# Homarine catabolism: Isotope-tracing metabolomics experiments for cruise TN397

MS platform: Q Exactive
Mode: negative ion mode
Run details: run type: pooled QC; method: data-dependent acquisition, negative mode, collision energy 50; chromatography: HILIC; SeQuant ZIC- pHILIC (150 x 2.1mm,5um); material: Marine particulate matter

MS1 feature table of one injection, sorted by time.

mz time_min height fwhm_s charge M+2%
95.0239 15.51 3.4e5 21 - -
146.0714 15.51 1.2e5 64 - -
173.0462 15.51 7.2e4 35 - -
82.0286 15.51 4.5e5 2 - -
110.0352 15.51 2.9e5 1 - -
61.0172 15.54 1.7e5 2 - -
99.0188 15.55 2.4e5 13 - -
80.9640 15.56 4.0e5 7 - -
144.0558 15.56 1.3e5 7 - -
81.0446 15.56 4.7e5 4 - -
130.0401 15.56 3.6e5 25 - -
90.0086 15.56 3.0e5 12 - -
82.0286 15.57 4.6e5 4 - -
61.1148 15.59 1.4e5 2 - -
82.0286 15.63 4.6e5 2 - -
122.0349 15.63 3.9e5 2 - -
98.0236 15.63 2.2e5 17 - -
120.0556 15.63 4.8e5 43 - -
134.0350 15.63 4.0e5 64 - -
121.0509 15.63 3.4e5 30 1 -
132.9833 15.63 3.2e5 11 - -
118.0400 15.63 3.2e5 11 - -
96.0556 15.63 1.6e5 75 - -
119.0240 15.63 1.3e5 44 - -
160.0508 15.63 1.2e5 26 - -
108.0556 15.63 1.1e5 54 - -
133.0398 15.63 1.1e5 31 - -
108.0386 15.63 7.9e4 14 - -
175.0242 15.63 1.1e5 9 - -
61.0171 15.64 5.4e5 2 1 -
76.9901 15.64 3.0e5 11 - -
94.0287 15.64 1.1e5 79 - -
100.0392 15.64 1.1e5 76 - -
61.0166 15.66 5.2e5 2 - -
99.0188 15.67 2.0e5 1 - -
80.9640 15.68 3.7e5 4 - -
111.0553 15.68 2.6e5 35 - -
97.0396 15.68 2.6e5 38 - -
61.1149 15.68 1.3e5 5 - -
87.0188 15.68 7.2e4 30 - -
82.0399 15.68 5.5e5 69 - -
122.0349 15.68 3.7e5 4 - -
113.0345 15.68 1.1e5 79 - -
161.0461 15.68 8.5e4 22 - -
138.0300 15.68 7.6e4 7 - -
92.0324 15.69 7.3e4 18 - -
80.9640 15.71 3.8e5 2 - -
61.0167 15.74 3.9e5 2 - -
80.9640 15.74 3.9e5 7 - -
88.0392 15.74 7.2e4 27 - -
82.0286 15.75 4.8e5 2 - -
99.0188 15.75 2.3e5 5 - -
98.0348 15.75 8.0e4 24 - -
122.0349 15.75 3.8e5 3 - -
123.0553 15.75 3.4e5 33 - -
90.0086 15.75 2.9e5 8 - -
93.0083 15.75 2.8e5 13 - -
108.0192 15.75 2.1e5 27 - -
186.0779 15.75 1.5e5 44 1 11
104.0243 15.75 7.8e4 10 - -
61.0166 15.77 5.4e5 1 - -
122.0349 15.77 2.7e5 1 - -
118.0400 15.79 2.6e5 4 - -
76.9901 15.79 3.1e5 12 - -
82.0286 15.80 4.3e5 1 - -
88.0029 15.80 1.0e5 26 - -
82.0286 15.82 5.0e5 1 - -
81.0446 15.83 4.9e5 7 - -
122.0349 15.83 3.2e5 6 - -
76.9868 15.83 3.1e5 2 - -
99.0188 15.83 2.1e5 13 - -
73.0157 15.83 1.3e5 10 - -
61.1150 15.84 1.1e5 2 - -
61.0165 15.84 4.6e5 1 - -
75.9934 15.84 2.7e5 54 - -
115.0753 15.84 2.0e5 9 - -
80.9640 15.86 3.6e5 2 - -
82.0286 15.89 4.3e5 8 - -
122.0349 15.89 3.0e5 2 - -
90.0086 15.89 2.6e5 8 - -
61.0166 15.92 4.6e5 1 - -
116.9275 15.92 2.6e5 23 - -
61.0006 15.92 1.9e5 8 - -
75.9934 15.94 2.9e5 27 - -
133.0397 15.96 9.3e4 22 - -
81.0446 15.96 4.6e5 6 - -
61.1149 15.98 1.3e5 1 - -
61.0173 15.99 3.1e5 2 - -
61.0005 16.02 1.7e5 5 - -
81.0446 16.03 5.1e5 5 - -
82.0286 16.03 4.8e5 3 - -
107.0240 16.03 2.6e5 7 - -
108.0192 16.03 1.9e5 12 - -
123.0189 16.03 7.2e4 14 - -
61.0172 16.04 4.3e5 2 1 -
76.9868 16.04 2.6e5 8 - -
80.9640 16.04 3.8e5 7 - -
122.0349 16.06 3.6e5 12 1 -
130.0401 16.06 3.3e5 19 - -
90.0086 16.06 3.0e5 4 - -
118.0400 16.06 2.9e5 18 - -
121.0397 16.06 1.7e5 7 - -
82.0286 16.06 5.3e5 1 - -
95.0239 16.06 3.6e5 13 - -
96.0080 16.06 9.6e4 40 - -
81.0446 16.07 5.2e5 2 - -
99.0188 16.07 2.3e5 11 - -
115.0754 16.08 1.9e5 17 - -
101.0597 16.08 1.3e5 70 - -
61.1149 16.08 1.1e5 3 - -
84.0079 16.08 1.0e5 35 - -
82.0286 16.08 4.4e5 1 - -
98.0236 16.08 2.1e5 28 - -
75.0075 16.08 1.7e5 16 - -
114.0186 16.08 1.1e5 10 - -
61.0007 16.09 1.8e5 7 - -
82.0286 16.10 4.9e5 2 - -
110.0430 16.10 9.0e4 4 - -
92.0324 16.10 7.5e4 21 - -
104.0243 16.10 7.1e4 9 - -
61.0174 16.10 3.0e5 1 1 7
93.0083 16.10 2.7e5 13 - -
134.8936 16.10 8.4e4 5 - -
105.0447 16.11 4.0e5 4 - -
121.0509 16.11 3.0e5 8 - -
175.0618 16.11 1.6e5 9 - -
81.0446 16.13 3.9e5 1 - -
80.9640 16.13 3.7e5 15 - -
121.0509 16.14 2.0e5 1 - -
121.0285 16.17 1.1e5 29 - -
61.0173 16.18 2.2e5 1 - -
134.9809 16.19 1.2e5 50 - -
116.9275 16.20 2.5e5 6 - -
88.0028 16.20 9.1e4 86 - -
116.9274 16.25 2.8e5 3 - -
116.9274 16.27 2.6e5 2 - -
61.0173 16.27 1.8e5 2 - -
93.0334 16.27 1.2e5 8 1 11
61.0166 16.28 2.8e5 2 - -
91.0290 16.32 3.0e5 3 - -
115.0753 16.34 1.9e5 44 - -
75.0075 16.36 1.2e5 6 - -
61.0166 16.37 2.8e5 2 - -
61.0173 16.37 2.1e5 3 - -
91.0290 16.37 2.6e5 5 - -
80.9640 16.39 2.8e5 4 - -
96.9762 16.40 8.5e4 138 - -
101.0596 16.41 1.3e5 10 1 -
75.0075 16.41 1.2e5 8 - -
86.0235 16.42 1.8e5 4 - -
109.0396 16.42 3.9e5 3 - -
107.0352 16.42 2.0e5 2 - -
136.0506 16.42 8.3e4 2 - -
61.1149 16.43 9.1e4 3 - -
98.9656 16.44 3.7e5 2 - -
61.0006 16.45 1.3e5 13 - -
86.0235 16.45 1.6e5 34 - -
101.0596 16.47 1.2e5 1 - -
99.0188 16.47 8.9e4 2 - -
121.0284 16.48 1.2e5 31 - -
91.0290 16.49 1.8e5 2 - -
75.0075 16.57 1.2e5 11 - -
61.0166 16.57 3.0e5 3 - -
101.0596 16.59 1.3e5 32 - -
99.0188 16.59 8.4e4 10 - -
80.9640 16.64 2.3e5 7 - -
211.9121 16.64 7.1e4 2 - -
91.0290 16.64 2.3e5 8 - -
107.0352 16.64 1.8e5 1 - -
91.0209 16.64 1.7e5 73 - -
61.1148 16.70 1.1e5 4 - -
91.0289 16.71 1.7e5 1 - -
61.0165 16.72 4.3e5 2 1 -
109.0396 16.75 3.2e5 12 - -
91.0290 16.75 2.3e5 7 - -
107.0352 16.75 1.4e5 4 - -
61.0173 16.76 2.1e5 2 1 -
61.0175 16.82 1.4e5 1 - -
84.0079 16.84 8.2e4 31 - -
75.9934 16.85 3.2e5 57 - -
61.0167 16.85 4.6e5 2 1 3
98.9657 16.85 4.6e5 58 - -
61.0172 16.88 2.8e5 3 - -
61.0165 16.90 3.5e5 1 1 -
91.0290 16.90 1.8e5 5 - -
61.1149 16.92 1.1e5 1 - -
76.9868 16.94 1.0e5 2 - -
96.9589 16.95 5.5e5 2 - -
80.9640 16.95 2.3e5 7 - -
115.0753 16.96 1.8e5 7 - -
61.0174 16.96 1.4e5 3 - -
107.0352 16.97 3.2e5 1 - -
82.0398 16.97 2.9e5 3 - -
98.0236 16.97 1.2e5 13 - -
145.0511 16.97 1.0e5 2 - -
122.0348 16.97 9.9e4 2 - -
61.1149 16.97 8.6e4 3 - -
107.0239 16.97 7.9e4 5 - -
61.0166 16.97 4.4e5 2 - -
80.9640 16.99 2.2e5 2 - -
121.0284 17.01 1.1e5 3 - -
91.0290 17.02 3.5e5 9 - -
107.0351 17.02 3.2e5 2 1 -
122.0348 17.02 1.2e5 3 - -
131.0354 17.02 1.1e5 1 - -
134.0349 17.02 1.0e5 14 - -
90.0086 17.02 9.4e4 2 - -
61.0011 17.03 1.1e5 3 - -
76.9868 17.03 1.1e5 2 - -
61.0167 17.04 2.7e5 1 - -
61.0172 17.05 3.4e5 1 - -
96.9589 17.07 4.9e5 3 - -
88.0392 17.07 8.3e4 213 - -
115.0753 17.07 1.9e5 4 - -
61.0165 17.07 4.1e5 2 - -
121.0284 17.07 1.2e5 5 - -
96.9589 17.11 5.0e5 3 - -
91.0289 17.11 2.7e5 1 - -
61.0169 17.11 4.4e5 1 1 -
80.9640 17.12 2.5e5 8 - -
93.0334 17.12 1.3e5 68 - -
121.0284 17.12 1.3e5 2 - -
75.0075 17.12 1.3e5 28 - -
80.9640 17.14 2.3e5 1 - -
132.0557 17.14 2.9e5 3 - -
145.0511 17.14 1.7e5 3 - -
122.0349 17.14 1.6e5 2 - -
134.0350 17.14 1.6e5 3 - -
98.0236 17.14 1.4e5 21 - -
90.0086 17.14 1.2e5 1 - -
107.0239 17.14 1.2e5 2 - -
131.0354 17.14 1.2e5 2 - -
163.0617 17.14 1.1e5 2 - -
150.0664 17.14 1.1e5 2 - -
118.0400 17.14 1.0e5 3 - -
157.0511 17.14 9.7e4 2 - -
66.0085 17.14 8.9e4 1 - -
171.0669 17.14 8.6e4 3 - -
108.0192 17.14 8.2e4 2 - -
61.0164 17.15 2.6e5 4 - -
209.0087 17.15 1.4e5 9 - -
61.1149 17.16 1.0e5 2 - -
96.9589 17.17 4.7e5 2 - -
61.0174 17.19 3.1e5 2 1 6
76.9868 17.21 1.3e5 2 - -
131.0354 17.24 1.1e5 4 - -
121.0285 17.25 1.3e5 9 - -
80.9640 17.25 2.6e5 12 - -
86.0235 17.25 1.7e5 18 - -
75.0075 17.25 1.3e5 8 - -
96.9589 17.25 4.7e5 3 - -
82.0399 17.25 2.9e5 18 - -
87.0439 17.25 2.0e5 93 1 -
61.1148 17.26 1.4e5 3 - -
101.0596 17.26 1.3e5 46 - -
61.0173 17.26 2.7e5 4 - -
115.0753 17.26 2.0e5 16 - -
75.9934 17.27 3.0e5 3 - -
91.0290 17.28 3.8e5 7 - -
120.0556 17.28 1.7e5 6 - -
136.0507 17.28 1.6e5 4 - -
148.0507 17.28 1.3e5 2 - -
123.0553 17.28 1.3e5 39 - -
122.0349 17.28 1.1e5 4 - -
130.0400 17.28 1.1e5 6 - -
107.0433 17.28 8.9e4 2 - -
76.9868 17.28 8.5e4 1 - -
66.0084 17.28 8.3e4 6 - -
68.0129 17.28 2.1e5 8 - -
82.0286 17.28 2.0e5 12 - -
81.0446 17.28 1.6e5 21 - -
61.0166 17.29 4.0e5 2 - -
91.0290 17.31 4.9e5 2 - -
132.0557 17.31 3.4e5 1 - -
92.0242 17.31 3.0e5 4 - -
105.0447 17.31 2.0e5 6 - -
145.0511 17.31 1.9e5 3 - -
122.0349 17.31 1.7e5 2 - -
131.0354 17.31 1.5e5 1 - -
95.0239 17.31 1.5e5 31 - -
93.0082 17.31 1.3e5 3 - -
110.0349 17.31 1.3e5 12 - -
163.0617 17.31 1.2e5 1 - -
121.0509 17.31 1.2e5 3 - -
118.0400 17.31 1.2e5 4 - -
99.0188 17.32 1.2e5 49 - -
76.9868 17.32 7.9e4 2 - -
96.9589 17.34 4.1e5 3 - -
121.0284 17.34 1.2e5 11 - -
91.0290 17.35 4.4e5 3 1 -
82.0399 17.35 2.6e5 5 - -
107.0239 17.35 1.1e5 2 - -
122.0348 17.35 1.1e5 5 - -
133.0509 17.35 9.8e4 2 - -
157.0511 17.35 7.4e4 2 - -
80.9640 17.35 2.3e5 2 - -
86.0235 17.35 1.6e5 7 - -
75.0075 17.38 1.4e5 14 - -
117.9276 17.39 7.2e4 12 - -
61.0172 17.39 3.1e5 2 - -
122.0348 17.41 1.1e5 1 - -
98.9656 17.42 3.8e5 2 - -
65.0133 17.44 2.2e5 17 - -
86.0235 17.44 1.7e5 5 - -
148.0507 17.44 1.3e5 3 - -
91.0290 17.44 3.9e5 7 - -
82.0398 17.44 2.7e5 25 - -
136.0506 17.44 1.5e5 3 - -
145.0510 17.44 1.5e5 3 - -
122.0349 17.44 1.2e5 1 - -
98.0236 17.44 1.2e5 37 - -
90.0086 17.44 9.3e4 3 - -
163.0616 17.44 7.9e4 4 - -
107.0352 17.45 4.4e5 3 1 -
132.0557 17.45 2.4e5 3 - -
131.0354 17.45 1.3e5 3 - -
171.0669 17.45 7.7e4 3 - -
134.8936 17.45 1.5e5 1 - -
136.9391 17.45 1.2e5 1 - -
98.9547 17.45 8.5e4 1 - -
87.0075 17.45 1.2e5 118 - -
61.1149 17.45 1.1e5 1 - -
122.0348 17.47 1.0e5 1 - -
76.9868 17.47 7.8e4 1 - -
61.0166 17.48 4.1e5 3 - -
109.0396 17.49 4.6e5 3 - -
96.9589 17.49 3.5e5 1 - -
76.9868 17.49 8.5e4 1 - -
145.0510 17.50 1.1e5 1 - -
136.0506 17.50 1.1e5 1 - -
61.0012 17.51 9.1e4 2 - -
61.1148 17.51 8.9e4 2 - -
133.9841 17.52 1.4e5 111 - -
86.0235 17.55 1.4e5 13 - -
96.9589 17.56 3.6e5 2 - -
109.0396 17.57 4.1e5 6 - -
91.0289 17.57 2.6e5 4 - -
107.0352 17.57 2.2e5 1 - -
145.0511 17.57 8.3e4 1 - -
148.0507 17.57 7.8e4 3 - -
116.9274 17.58 2.3e5 5 - -
75.0075 17.58 1.3e5 8 - -
61.0165 17.59 2.9e5 2 - -
76.9868 17.59 1.0e5 2 - -
91.0290 17.59 1.9e5 3 - -
140.9646 17.61 7.7e4 82 - -
115.0753 17.61 1.9e5 13 - -
121.0284 17.61 1.3e5 47 - -
96.9589 17.62 3.6e5 4 - -
80.9640 17.62 2.4e5 14 - -
112.9981 17.62 8.4e4 30 - -
61.0173 17.62 4.9e5 4 - -
109.0396 17.63 3.8e5 3 - -
96.9589 17.66 3.5e5 2 - -
61.0174 17.71 2.4e5 2 - -
61.1149 17.71 1.2e5 2 - -
98.9657 17.74 4.8e5 19 - -
90.0085 17.74 7.7e4 1 - -
61.0164 17.75 3.5e5 1 - -
96.9589 17.75 3.1e5 1 - -
91.0289 17.75 2.9e5 7 1 -
145.0510 17.75 9.7e4 2 - -
122.0349 17.75 8.4e4 2 - -
131.0354 17.75 7.8e4 2 - -
61.0174 17.79 3.2e5 1 - -
75.0075 17.79 1.4e5 25 - -
96.9589 17.80 3.4e5 4 - -
98.9657 17.80 5.3e5 35 - -
61.0173 17.82 2.3e5 2 - -
61.0165 17.82 4.5e5 1 - -
115.0753 17.82 1.9e5 30 - -
101.0596 17.83 1.2e5 4 - -
61.0166 17.85 3.6e5 1 - -
80.9640 17.85 2.3e5 12 - -
96.9589 17.86 2.9e5 1 - -
101.0596 17.86 1.3e5 75 - -
61.1149 17.86 1.0e5 2 - -
61.0012 17.86 9.0e4 2 - -
109.0396 17.89 3.9e5 15 - -
91.0290 17.89 2.8e5 10 1 -
107.0352 17.89 2.6e5 3 - -
66.0084 17.89 8.8e4 1 - -
145.0510 17.89 8.5e4 3 - -
61.0171 17.90 1.9e5 1 - -
96.9589 17.91 2.9e5 2 - -
87.0439 17.91 1.9e5 11 1 -
61.0173 17.92 1.3e5 3 - -
61.0165 17.93 3.4e5 1 - -
82.0398 17.95 2.2e5 11 - -
96.9589 17.99 2.8e5 2 - -
82.0398 18.00 2.3e5 2 - -
124.0505 18.00 1.0e5 16 - -
122.0349 18.00 9.9e4 2 - -
76.9868 18.00 8.0e4 1 - -
61.0171 18.02 4.7e5 2 - -
96.9589 18.04 2.8e5 2 - -
76.9868 18.04 1.1e5 1 - -
61.0166 18.04 4.1e5 2 - -
91.0289 18.04 2.1e5 2 - -
61.0011 18.04 1.2e5 2 - -
